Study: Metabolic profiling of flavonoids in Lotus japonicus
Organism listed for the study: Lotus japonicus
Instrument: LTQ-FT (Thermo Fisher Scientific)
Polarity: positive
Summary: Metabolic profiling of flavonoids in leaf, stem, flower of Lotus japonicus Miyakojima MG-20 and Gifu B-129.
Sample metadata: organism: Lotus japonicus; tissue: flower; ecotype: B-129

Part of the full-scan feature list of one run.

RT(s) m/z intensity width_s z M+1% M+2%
309 401.4065 2.7e4 8 - - -
312 267.0142 7.1e4 29 - - -
312 271.1890 7.0e4 5 - - -
314 520.3980 3.2e4 8 - - -
314 613.8658 2.4e4 11 - - -
315 255.9452 1.2e5 14 - - -
315 257.9782 1.0e5 9 1 15 16
315 317.1822 9.8e4 10 - - -
315 369.9261 5.7e4 12 - - -
315 499.8848 5.4e4 11 - - -
315 528.3871 3.7e4 6 - - -
315 512.4095 2.8e4 5 - - -
316 410.9528 7.5e4 12 - - -
316 426.9305 7.2e4 13 - - -
316 398.4283 6.4e4 10 - - -
316 455.4187 5.8e4 11 1 27 -
316 463.4076 4.6e4 10 - - -
316 385.9037 4.3e4 12 - - -
316 333.4489 3.2e4 11 - - -
316 447.4299 3.1e4 9 - - -
316 361.9513 2.8e4 15 - - -
317 390.4395 5.8e4 11 1 36 -
317 281.9974 4.5e4 25 - - -
317 483.9071 3.5e4 12 - - -
317 394.9751 3.4e4 11 - - -
317 301.9508 2.5e4 11 - - -
318 282.9918 8.2e4 23 - - -
318 281.9950 7.8e4 24 - - -
318 273.9559 2.9e4 10 - - -
319 271.1890 8.4e4 5 - - -
320 294.2651 1.6e5 12 1 18 -
320 267.0143 5.5e4 6 - - -
323 271.1890 1.2e5 4 1 15 -
324 386.0176 5.8e4 5 - - -
324 340.0119 3.3e4 6 - - -
324 419.0281 3.0e4 7 - - -
326 304.1510 5.6e4 3 - - -
326 521.3382 2.6e4 8 - - -
326 298.9942 2.4e4 5 - - -
328 288.1665 1.6e5 4 1 8 7
